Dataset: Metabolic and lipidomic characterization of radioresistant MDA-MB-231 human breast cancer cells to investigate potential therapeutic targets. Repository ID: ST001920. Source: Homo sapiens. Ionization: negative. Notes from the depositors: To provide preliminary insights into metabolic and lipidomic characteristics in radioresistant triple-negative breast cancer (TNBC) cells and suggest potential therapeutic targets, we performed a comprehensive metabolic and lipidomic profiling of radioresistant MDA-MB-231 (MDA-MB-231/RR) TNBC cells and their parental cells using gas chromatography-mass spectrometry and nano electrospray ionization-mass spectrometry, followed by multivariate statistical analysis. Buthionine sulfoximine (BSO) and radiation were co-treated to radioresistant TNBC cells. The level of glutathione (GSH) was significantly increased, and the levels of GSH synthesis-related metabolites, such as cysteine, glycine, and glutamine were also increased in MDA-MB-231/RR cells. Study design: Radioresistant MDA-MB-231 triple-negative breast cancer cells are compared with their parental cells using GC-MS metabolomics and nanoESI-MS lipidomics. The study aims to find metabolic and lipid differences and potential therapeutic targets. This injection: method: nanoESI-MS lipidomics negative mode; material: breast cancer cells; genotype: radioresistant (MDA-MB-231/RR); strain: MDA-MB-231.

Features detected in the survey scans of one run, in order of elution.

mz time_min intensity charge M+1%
591.2 0.59 3.1e3 - -
624.1 0.59 2.9e3 - -
512.1 0.59 2.9e3 - -
764.5 0.59 2.8e3 1 61
1070.4 0.59 2.7e3 - -
1085.8 0.59 2.5e3 - -
1059.1 0.59 2.5e3 - -
602.0 0.59 2.4e3 - -
507.0 0.59 2.2e3 - -
1077.9 0.59 2.1e3 - -
871.5 0.59 2.1e3 - -
631.5 0.59 1.9e3 - -
1031.7 0.59 1.8e3 - -
524.1 0.59 1.7e3 - -
1094.5 0.59 1.3e3 - -
573.0 0.59 1.3e3 - -
761.8 0.60 3.6e3 - -
600.4 0.60 3.1e3 - -
626.1 0.60 3.1e3 - -
1088.9 0.60 2.6e3 - -
1089.5 0.60 2.1e3 1 102
763.5 0.60 2.0e3 - -
650.2 0.60 1.7e3 - -
764.8 0.60 1.7e3 - -
860.5 0.60 1.5e3 - -
615.2 0.60 3.5e3 - -
617.9 0.60 3.3e3 - -
722.7 0.60 2.9e3 - -
628.3 0.60 2.6e3 - -
631.7 0.60 2.5e3 - -
533.4 0.60 2.1e3 - -
811.8 0.60 2.0e3 - -
1096.9 0.60 1.9e3 - -
835.9 0.60 3.6e3 - -
820.5 0.60 3.3e3 1 72
577.1 0.60 3.2e3 - -
581.0 0.60 3.2e3 - -
1062.7 0.60 3.0e3 - -
831.9 0.60 3.0e3 - -
1041.6 0.60 2.8e3 - -
552.4 0.60 2.4e3 - -
792.7 0.60 2.0e3 - -
636.5 0.60 1.9e3 - -
532.7 0.60 1.9e3 - -
570.3 0.60 1.9e3 - -
1078.3 0.60 1.8e3 - -
569.6 0.60 1.5e3 - -
913.6 0.60 1.3e3 - -
812.4 0.60 3.2e3 - -
1027.9 0.60 2.3e3 - -
1055.8 0.60 2.3e3 - -
1069.2 0.60 2.1e3 - -
708.5 0.60 2.0e3 - -
868.6 0.60 1.9e3 - -
1084.5 0.60 1.9e3 - -
834.4 0.61 3.6e3 - -
833.7 0.61 3.2e3 - -
634.2 0.61 2.7e3 - -
1070.0 0.61 2.4e3 - -
523.2 0.61 2.4e3 - -
773.1 0.61 2.0e3 - -
1053.7 0.61 1.8e3 - -
629.6 0.61 1.6e3 - -
598.0 0.61 3.9e3 1 61
597.3 0.61 3.9e3 - -
776.6 0.61 3.3e3 - -
614.5 0.61 3.2e3 - -
551.2 0.61 2.9e3 - -
634.4 0.61 2.8e3 - -
1058.4 0.61 2.7e3 - -
744.5 0.61 2.6e3 - -
648.2 0.61 2.4e3 - -
723.5 0.61 2.0e3 - -
649.3 0.61 1.7e3 - -
619.8 0.61 1.4e3 - -
757.6 0.61 3.1e3 - -
1086.1 0.61 2.7e3 - -
859.5 0.61 2.3e3 - -
1030.8 0.61 2.3e3 - -
1114.2 0.61 2.1e3 - -
848.5 0.61 2.1e3 - -
1072.5 0.61 1.9e3 - -
1108.4 0.61 1.8e3 - -
534.4 0.61 3.7e3 - -
1040.6 0.61 3.4e3 - -
641.1 0.61 3.0e3 - -
642.1 0.61 3.0e3 1 64
601.1 0.61 2.1e3 - -
1043.5 0.61 2.0e3 - -
1036.5 0.61 1.9e3 - -
659.8 0.61 1.8e3 - -
604.1 0.61 1.8e3 - -
1077.5 0.61 1.7e3 - -
1081.7 0.61 1.6e3 - -
985.6 0.61 1.6e3 - -
648.5 0.61 1.4e3 - -
1040.3 0.61 3.3e3 - -
574.1 0.61 2.7e3 - -
1052.1 0.61 2.4e3 - -
509.5 0.61 2.4e3 - -
